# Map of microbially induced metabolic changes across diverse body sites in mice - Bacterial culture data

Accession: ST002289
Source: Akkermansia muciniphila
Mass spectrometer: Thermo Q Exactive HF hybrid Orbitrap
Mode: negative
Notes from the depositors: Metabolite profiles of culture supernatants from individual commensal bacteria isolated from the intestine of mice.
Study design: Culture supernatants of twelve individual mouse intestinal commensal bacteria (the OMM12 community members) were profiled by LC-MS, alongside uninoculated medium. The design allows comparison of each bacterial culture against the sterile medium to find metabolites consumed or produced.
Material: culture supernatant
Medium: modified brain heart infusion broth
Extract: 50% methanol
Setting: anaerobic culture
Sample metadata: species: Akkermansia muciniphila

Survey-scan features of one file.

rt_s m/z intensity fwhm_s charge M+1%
250 183.847 1.9e4 13 - -
250 130.050 1.5e4 7 - -
250 345.119 1.3e4 7 - -
250 215.103 1.3e4 7 - -
251 117.928 9.4e4 105 - -
251 179.011 1.8e4 5 - -
251 214.934 1.6e4 15 - -
252 306.967 1.2e5 12 - -
252 180.875 1.1e5 13 1 12
252 226.064 1.1e5 14 1 21
252 128.959 8.3e4 46 - -
252 148.043 8.0e4 5 - -
252 85.029 6.3e4 13 - -
252 181.059 5.7e4 15 - -
252 155.906 5.5e4 14 - -
252 132.900 4.5e4 15 - -
252 328.186 3.9e4 6 - -
252 186.903 3.8e4 12 - -
252 412.171 3.8e4 6 1 20
252 314.113 3.3e4 6 - -
252 197.066 3.3e4 12 - -
252 241.972 3.0e4 36 - -
252 179.099 3.0e4 14 - -
252 141.066 2.8e4 7 - -
252 340.123 2.4e4 8 - -
252 262.833 1.8e4 8 - -
252 279.058 1.5e4 6 - -
252 243.014 1.4e4 8 - -
252 508.249 1.3e4 5 - -
252 350.108 1.2e4 16 - -
252 216.035 1.1e5 12 - -
252 135.894 1.1e5 14 - -
252 191.049 9.4e4 5 - -
252 391.134 9.1e4 6 1 18
252 255.071 7.7e4 14 1 8
252 253.043 6.5e4 7 - -
252 265.147 6.3e4 5 1 12
252 319.982 3.9e4 14 - -
252 218.032 3.5e4 12 - -
252 390.178 3.1e4 9 - -
252 371.111 2.8e4 5 - -
252 279.980 1.8e4 12 - -
252 201.876 1.4e4 10 - -
252 207.038 1.4e4 7 - -
252 206.048 1.2e4 3 - -
253 203.905 3.9e4 10 - -
253 284.980 2.7e4 6 - -
253 200.880 1.7e4 8 - -
254 87.008 1.3e5 18 - -
254 84.951 9.4e4 8 - -
254 263.016 4.3e4 8 - -
254 188.092 3.1e4 8 - -
254 411.223 1.4e4 10 - -
254 301.833 1.4e4 13 - -
254 424.147 1.3e4 5 - -
254 159.915 1.2e4 9 - -
254 313.868 5.0e4 8 - -
254 289.830 4.9e4 6 - -
254 274.857 4.3e4 7 - -
254 238.038 4.3e4 10 - -
254 206.853 3.8e4 8 - -
254 125.024 3.7e4 12 - -
254 229.860 3.4e4 6 - -
254 293.048 3.2e4 10 - -
254 89.040 3.0e4 20 - -
254 95.013 2.5e4 16 - -
254 213.123 2.4e4 9 - -
254 287.087 2.4e4 10 - -
254 201.051 2.2e4 10 - -
254 238.020 1.8e4 5 - -
254 121.913 1.8e4 15 - -
254 343.081 1.8e4 10 - -
254 268.821 1.7e4 6 - -
254 259.900 1.7e4 8 - -
254 285.839 1.6e4 6 - -
254 399.169 1.5e4 5 - -
254 392.981 1.3e4 11 - -
255 388.186 5.8e4 7 1 24
255 182.873 4.6e4 12 - -
255 151.060 4.4e4 11 - -
255 290.862 4.2e4 10 - -
255 305.916 2.2e4 19 - -
255 144.959 2.1e4 40 - -
255 251.851 1.9e4 10 - -
255 349.932 1.6e4 9 - -
255 260.113 1.3e4 6 - -
255 292.859 1.3e4 11 - -
256 376.163 6.6e4 8 1 17
256 273.977 3.4e4 14 - -
256 208.060 3.0e4 9 - -
256 301.103 2.8e4 6 - -
256 118.926 2.1e4 93 - -
256 126.952 2.0e4 7 - -
256 326.926 1.8e4 13 - -
256 291.097 1.7e4 7 - -
256 351.092 1.7e4 11 - -
256 468.098 1.6e4 7 - -
256 440.111 1.4e4 9 - -
256 358.914 1.4e4 4 - -
256 277.972 1.3e4 15 - -
